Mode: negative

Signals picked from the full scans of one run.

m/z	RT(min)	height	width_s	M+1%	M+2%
306.068	1.47	9.5e2	8	-	-
666.062	1.47	2.5e2	8	66	-
667.066	1.47	1.8e2	7	-	-
288.062	1.47	1.1e2	8	-	-
669.066	1.47	6.0e1	6	-	-
404.039	1.47	4.3e1	9	-	-
272.084	1.48	2.9e2	8	-	-
358.983	1.48	2.2e2	9	-	-
344.028	1.48	2.0e2	11	-	-
254.074	1.48	1.7e2	9	-	-
307.077	1.48	1.6e2	8	-	-
651.104	1.48	1.1e2	7	33	-
143.044	1.48	1.0e2	9	-	-
637.112	1.48	7.2e1	5	39	-
359.991	1.49	2.0e2	8	-	-
128.033	1.49	9.1e1	8	-	-
330.028	1.50	4.4e1	3	-	-
540.047	1.55	2.3e2	6	21	-
137.005	1.59	4.9e1	7	-	-
565.043	1.59	4.3e1	7	-	-
534.952	1.61	4.1e1	6	-	-
372.040	1.62	7.6e1	6	-	-
436.027	1.62	1.9e3	9	-	-
438.032	1.62	3.8e2	9	17	9
437.038	1.64	3.8e2	9	-	-
196.952	1.70	5.2e1	4	-	-
913.259	1.76	5.9e1	3	-	-
137.007	1.77	4.8e1	7	-	-
137.009	1.80	4.5e1	10	-	-
330.117	1.83	9.5e1	3	-	-
763.201	1.87	2.6e2	3	36	-
180.062	1.89	6.0e1	4	-	-
611.134	1.89	6.8e2	4	24	13
665.053	1.89	6.7e1	5	-	-
631.164	1.89	4.3e1	4	-	-
664.049	1.90	5.5e1	5	-	-
513.137	1.91	1.3e2	5	-	-
137.007	1.95	5.1e1	20	-	-
178.046	1.96	4.3e1	5	-	-
645.178	1.97	1.3e2	3	24	-
515.153	1.97	1.0e2	3	-	-
763.203	1.98	2.3e2	3	34	9
450.046	2.01	1.0e3	4	17	16
647.196	2.02	1.6e2	4	-	-
611.139	2.03	9.7e1	3	-	-
685.177	2.05	7.8e1	3	-	-
645.176	2.10	1.3e2	3	-	-
340.120	2.19	1.0e2	3	-	-
303.067	2.22	1.1e2	3	-	-
362.021	2.27	1.0e2	6	22	-
372.038	2.30	1.6e2	3	-	-
536.106	2.32	2.3e2	3	-	-
537.103	2.32	6.6e1	2	-	-
147.064	2.33	5.3e1	2	-	-
418.079	2.38	2.0e2	3	-	-
464.063	2.39	6.0e2	2	18	16
163.036	2.40	6.7e1	3	-	-
224.052	2.41	2.8e2	3	-	-
208.059	2.43	1.2e2	3	-	-
303.067	2.46	3.3e2	3	-	-
401.982	2.46	9.3e1	3	-	-
404.065	2.46	8.7e1	3	-	-
356.991	2.46	5.8e1	3	-	-
161.045	2.46	4.7e1	5	-	-
624.012	2.57	5.0e1	2	-	-
408.021	2.58	9.7e2	3	15	7
407.028	2.58	9.6e2	3	-	-
422.020	2.58	4.1e2	4	17	21
463.041	2.58	2.6e2	3	-	-
479.036	2.58	2.4e2	3	-	-
137.007	2.58	5.3e1	31	-	-
477.020	2.59	1.6e2	4	-	-
684.051	2.66	1.4e2	3	-	-
382.095	2.66	1.1e2	3	-	-
316.072	2.66	2.9e2	3	-	-
413.984	2.66	9.6e1	3	-	-
153.017	2.66	5.0e1	3	-	-
459.994	2.67	5.1e1	3	-	-
322.088	2.68	8.9e1	3	-	-
711.087	2.69	5.0e1	3	-	-
138.054	2.77	9.6e1	3	9	-
479.084	2.86	5.1e2	3	-	-
478.072	2.87	2.3e3	2	-	-
480.078	2.87	4.7e2	3	-	-
414.079	2.87	6.0e1	3	22	-
137.009	2.88	4.7e1	26	-	-
432.093	2.93	9.0e1	3	-	-
137.005	2.93	4.5e1	9	-	-
727.182	2.97	2.3e2	3	-	-
419.986	3.10	4.6e3	3	-	-
421.038	3.10	4.2e3	4	-	-
422.027	3.10	4.1e3	3	-	-
499.993	3.10	2.9e3	3	14	18
420.038	3.10	9.7e2	3	-	-
1315.047	3.10	7.4e2	3	123	85
761.131	3.10	5.7e2	3	31	-
423.044	3.10	4.4e2	5	-	-
895.999	3.10	2.8e2	5	42	23
579.955	3.10	1.7e2	3	-	-
1286.098	3.10	1.5e2	3	54	55
886.145	3.10	1.4e2	4	33	38
240.999	3.10	9.5e1	4	-	-
582.096	3.10	8.7e1	3	-	-
320.954	3.10	8.0e1	3	-	-
257.990	3.10	7.7e1	3	-	-
974.963	3.10	7.0e1	3	-	-
1279.157	3.10	6.3e1	4	-	-
662.041	3.10	6.2e1	3	-	-
503.994	3.10	5.8e1	3	-	-
973.967	3.10	5.0e1	4	-	-
195.032	3.10	5.0e1	4	-	-
422.644	3.10	4.5e1	2	-	-
242.013	3.10	4.3e1	4	-	-
841.082	3.11	3.9e3	3	28	30
420.666	3.11	3.2e3	2	-	-
420.516	3.11	2.5e3	4	13	-
420.342	3.11	1.2e3	4	26	13
921.041	3.11	6.0e2	3	40	41
259.009	3.11	2.8e2	3	-	-
1262.133	3.11	2.4e2	2	-	-
424.030	3.11	1.9e2	5	-	-
290.983	3.11	1.4e2	4	-	-
452.020	3.11	1.4e2	5	-	-
1264.134	3.11	1.3e2	2	-	-
991.964	3.11	8.3e1	4	93	-
518.005	3.11	7.9e1	3	-	-
1314.055	3.11	7.2e1	3	-	-
857.076	3.11	7.0e1	4	62	43
1737.084	3.11	6.8e1	3	-	-
388.034	3.11	6.2e1	4	-	-
422.763	3.11	5.6e1	3	-	-
421.766	3.11	5.2e1	2	-	-
873.066	3.11	4.7e1	3	-	-
1707.137	3.11	4.6e1	2	-	-
1324.080	3.11	4.1e1	4	-	-
893.997	3.12	7.3e2	5	-	-
865.053	3.12	3.3e2	5	30	27
863.069	3.12	3.1e2	4	32	-
879.043	3.12	1.7e2	5	41	-
814.043	3.12	1.1e2	4	-	-
1738.117	3.12	6.8e1	4	107	-
227.018	3.12	6.4e1	3	-	-
1300.085	3.12	5.3e1	3	59	-
248.842	3.14	8.5e1	5	-	-
1232.220	3.14	7.2e1	5	-	-
519.959	3.15	6.7e1	2	-	-
490.968	3.15	5.2e1	4	-	-
797.089	3.15	5.1e1	2	-	-
520.951	3.15	4.3e1	5	-	-
436.035	3.16	6.7e2	9	15	17
323.130	3.16	2.8e2	3	-	-
285.056	3.21	1.1e2	3	-	-
161.079	3.22	1.6e2	3	-	-
203.081	3.23	7.2e1	3	-	-
137.014	3.24	9.2e1	3	-	-
551.168	3.31	1.6e2	4	30	-
137.008	3.32	5.2e1	9	-	-
591.016	3.37	1.9e2	3	-	-
493.088	3.39	2.2e3	3	-	-
494.093	3.39	2.1e3	3	-	-
428.099	3.39	2.3e2	3	-	-
572.051	3.39	2.0e2	3	-	-
496.099	3.39	1.6e2	3	-	-
995.061	3.39	6.5e1	3	-	-
248.841	3.39	5.4e1	4	-	-
447.003	3.40	5.0e3	2	-	-
940.154	3.40	6.1e2	3	44	33
1442.127	3.40	1.3e2	2	-	-
860.199	3.40	1.2e2	2	-	-
933.058	3.40	9.1e1	3	-	-
1444.129	3.40	8.4e1	2	-	-
964.108	3.40	8.3e1	3	-	-
290.983	3.40	8.3e1	3	-	-
1046.983	3.40	4.8e1	3	-	-
449.026	3.41	2.3e3	2	-	-
447.680	3.41	1.0e3	2	-	-
815.143	3.41	7.0e2	3	40	23
895.101	3.41	5.7e2	3	38	26
447.544	3.41	4.5e2	2	-	-
450.043	3.41	4.3e2	3	-	-
948.012	3.41	4.1e2	3	43	-
479.040	3.41	3.1e2	4	26	17
527.004	3.41	2.8e2	3	24	21
463.044	3.41	1.7e2	4	-	-
917.083	3.41	1.5e2	3	51	94
259.009	3.41	9.7e1	3	-	-
1025.163	3.41	6.5e1	3	-	-
477.032	3.41	5.4e1	4	-	-
445.034	3.42	7.8e1	4	-	-
597.926	3.42	5.6e1	4	-	-
545.968	3.42	1.7e2	5	-	-
451.044	3.43	2.3e2	6	-	-
537.191	3.43	6.9e1	3	-	-
385.109	3.44	1.4e2	3	-	-
223.058	3.45	3.3e2	3	-	-
901.247	3.48	8.7e1	3	-	-
436.036	3.48	7.4e1	4	-	-
388.068	3.52	1.4e2	3	-	-
446.107	3.54	1.3e2	3	-	-
755.193	3.57	9.4e1	2	-	-
436.032	3.59	6.3e1	8	19	-
137.005	3.67	4.5e1	6	-	-
521.191	3.69	8.4e1	3	-	-
247.056	3.69	7.3e1	4	-	-
508.089	3.70	1.5e2	4	-	-
351.114	3.72	6.6e1	4	-	-
838.115	3.74	1.3e2	4	-	-
223.057	3.74	8.1e1	5	-	-
739.193	3.75	3.4e3	3	33	10
771.186	3.75	4.1e2	3	37	-
839.127	3.75	1.4e2	4	-	-
1133.293	3.75	7.6e1	3	-	-
1134.278	3.75	4.8e1	3	-	-
840.120	3.75	4.5e1	3	-	-
857.124	3.75	4.4e1	3	-	-
1085.281	3.76	1.8e2	3	50	-
443.993	3.76	1.1e2	3	37	-
435.059	3.80	1.3e3	3	-	-
436.050	3.80	1.3e3	3	-	-
532.970	3.80	1.9e2	2	-	-
438.056	3.80	9.7e1	3	-	-
869.112	3.80	8.7e1	4	-	-
450.048	3.81	8.7e2	4	17	16
420.040	3.81	4.5e1	18	-	-
422.051	3.81	6.0e2	3	20	15
389.115	3.82	4.5e1	5	-	-
811.292	3.83	5.5e1	3	46	-
386.106	3.84	1.1e3	3	-	-
824.133	3.84	5.1e2	3	45	-
530.027	3.84	3.8e2	5	56	-
871.144	3.84	2.3e2	3	-	-
206.051	3.84	1.9e2	3	-	-
164.044	3.84	1.4e2	3	-	-
501.070	3.84	9.1e1	4	-	-
221.077	3.84	6.8e1	3	-	-
485.029	3.84	4.7e1	2	-	-
875.139	3.84	4.6e1	2	-	-
205.041	3.85	1.0e3	4	-	-
223.055	3.85	8.9e2	3	-	-
247.056	3.85	4.1e2	3	19	-
190.022	3.85	2.5e2	3	-	-
1210.255	3.85	2.1e2	2	89	-
265.067	3.85	1.5e2	3	-	-
771.206	3.85	1.0e2	3	-	-
769.204	3.85	7.7e1	3	-	-
607.159	3.85	5.8e1	3	-	-
551.167	3.86	2.3e2	5	28	-
224.063	3.86	8.9e1	3	-	-
295.082	3.86	6.2e1	4	-	-
468.147	3.87	1.2e2	3	-	-
431.183	3.88	1.7e2	3	-	-
593.139	3.88	1.2e2	3	-	-
477.179	3.89	7.7e1	3	-	-
232.070	3.90	2.0e2	3	-	-
233.064	3.91	8.6e1	4	-	-
475.043	3.92	4.8e1	3	-	-
477.033	3.93	4.3e3	2	-	-
479.053	3.93	1.1e3	3	18	37
509.044	3.93	2.9e2	4	26	23
873.152	3.93	2.1e2	3	48	51
575.973	3.93	1.9e2	3	22	-
861.153	3.93	8.0e1	4	-	-
525.043	3.93	7.5e1	4	-	-
494.056	3.93	5.4e1	3	-	-
711.099	3.93	5.0e1	3	-	-
977.116	3.93	4.8e1	3	-	-
478.054	3.94	1.2e3	3	-	-
483.048	3.94	5.7e1	4	-	-
506.116	3.95	1.2e2	3	-	-
389.120	3.96	1.8e2	3	-	-
577.147	3.97	1.1e2	3	-	-
385.100	3.98	1.4e3	2	-	-
386.112	3.98	3.4e2	4	-	-
223.058	3.98	3.2e2	3	12	-
609.138	3.98	1.5e2	3	-	-
755.187	3.99	4.6e3	3	31	9
386.108	3.99	2.9e2	4	-	-
519.177	3.99	1.0e2	3	35	-
809.111	3.99	8.6e1	3	-	-
853.150	3.99	8.0e1	3	-	-
855.112	3.99	7.9e1	3	-	-
485.027	3.99	5.6e1	3	-	-
164.045	3.99	4.6e1	3	-	-
681.229	4.00	1.1e2	3	46	-
854.123	4.00	1.1e2	5	-	-
667.170	4.02	8.3e1	6	28	-
431.183	4.03	3.8e2	3	20	-
385.180	4.03	2.7e2	2	-	-
551.160	4.03	6.0e1	5	-	-
153.088	4.03	4.2e1	2	-	-
485.103	4.03	6.0e1	3	52	-
193.048	4.04	7.0e1	3	-	-
975.355	4.04	5.6e1	4	47	-
369.078	4.05	3.8e2	4	15	-
533.156	4.13	5.7e1	3	-	-
551.168	4.14	8.6e1	3	-	-
648.152	4.16	1.2e2	4	62	-
1341.321	4.16	9.1e1	4	-	-
825.240	4.16	4.6e1	3	-	-
460.127	4.17	6.1e1	4	-	-
352.099	4.18	1.3e2	3	-	-
756.201	4.19	6.3e1	3	-	-
389.115	4.19	5.4e1	3	-	-
389.118	4.25	4.6e1	4	-	-
693.059	4.26	6.9e1	4	-	-
593.135	4.27	2.3e3	3	-	-
594.146	4.27	6.4e2	4	30	6
404.082	4.27	6.1e1	4	-	-
402.082	4.28	4.8e2	3	-	-
322.089	4.28	7.5e1	4	-	-
692.054	4.28	7.0e1	4	-	-
335.045	4.28	4.3e1	5	-	-
420.031	4.30	1.9e2	4	27	-
581.182	4.32	6.8e1	3	-	-
137.007	4.36	5.3e1	37	-	-
753.207	4.37	1.8e2	4	48	16
431.185	4.39	9.3e1	2	-	-
530.102	4.40	7.4e1	3	-	-
402.082	4.41	5.9e2	3	19	13
521.188	4.44	7.1e1	4	-	-
739.195	4.45	1.3e2	4	-	-
797.305	4.47	1.1e2	4	-	-
798.327	4.47	4.7e1	5	-	-
813.303	4.48	1.2e2	3	40	-
509.044	4.52	1.0e2	4	-	-
543.050	4.52	5.5e1	2	-	-
477.043	4.52	3.3e3	3	-	-
446.035	4.52	8.4e2	3	-	-
478.054	4.52	8.2e2	4	-	-
479.053	4.52	6.6e2	3	37	-
447.043	4.52	6.2e2	3	-	-
575.969	4.52	1.3e2	4	25	-
448.060	4.53	1.8e3	3	22	20
464.061	4.54	6.9e2	4	18	14
739.198	4.55	9.0e1	4	44	-
739.189	4.56	8.5e1	6	-	-
510.042	4.56	7.0e1	3	-	-
431.183	4.57	6.0e2	4	23	-
530.099	4.57	2.1e2	3	26	-
753.208	4.58	6.1e1	5	-	-
577.136	4.62	3.9e3	5	-	-
578.147	4.62	1.2e3	4	26	6
676.064	4.62	2.1e2	4	-	-
677.066	4.62	1.8e2	3	31	-
959.363	4.64	4.7e1	4	-	-
385.109	4.66	7.7e1	3	-	-
565.182	4.67	1.3e2	4	-	-
521.192	4.69	1.7e2	4	-	-
329.134	4.69	1.4e2	4	-	-
359.146	4.70	7.4e1	4	-	-
781.282	4.71	8.0e1	5	-	-
454.009	4.74	6.0e1	4	-	-
717.262	4.77	7.0e1	9	-	-
533.158	4.79	9.5e1	4	35	-
353.098	4.79	4.4e1	3	-	-
341.110	4.80	1.6e2	4	-	-
562.053	4.80	1.5e2	3	-	-
463.136	4.80	1.4e2	5	-	-
389.124	4.81	1.0e2	5	-	-
389.118	4.82	1.1e2	8	-	-
565.185	4.87	4.5e1	4	-	-
137.009	4.88	4.4e1	4	-	-
505.125	4.89	4.7e1	4	-	-
339.065	4.90	1.1e3	4	17	-
438.987	4.90	3.9e2	5	-	-
737.057	4.90	1.1e2	4	31	-
309.099	4.90	5.4e1	4	-	-
116.926	4.90	5.1e1	21	-	-
223.036	4.90	2.3e3	3	-	-
732.044	4.90	2.0e3	5	60	20
164.039	4.90	8.7e2	6	-	-
224.059	4.90	7.4e2	5	-	-
703.095	4.90	5.5e2	4	32	10
208.031	4.90	4.1e2	4	16	-
179.066	4.90	3.7e2	5	14	-
115.001	4.90	3.3e2	4	-	-
731.042	4.90	3.1e2	9	-	-
701.114	4.90	2.6e2	5	46	-
223.412	4.90	2.5e2	3	-	-
225.057	4.90	1.7e2	5	-	-
149.022	4.90	1.6e2	5	-	-
1073.130	4.90	1.5e2	4	-	-
165.049	4.90	1.5e2	5	-	-
561.114	4.90	1.1e2	6	44	-
665.123	4.90	9.2e1	6	-	-
1071.107	4.90	8.5e1	6	-	-
239.055	4.90	8.4e1	4	-	-
147.042	4.90	8.3e1	4	-	-
223.508	4.90	8.1e1	3	-	-
807.291	4.90	8.0e1	4	-	-
748.044	4.90	6.5e1	4	53	-
166.061	4.90	6.4e1	5	-	-
801.076	4.90	5.2e1	3	-	-
677.117	4.91	2.6e3	5	35	-
427.093	4.91	5.1e2	8	23	-
730.043	4.91	3.8e2	3	-	-
517.125	4.91	1.9e2	5	-	-
222.049	4.91	1.8e2	4	-	-
717.072	4.91	1.2e2	7	-	-
428.095	4.91	1.1e2	9	-	-
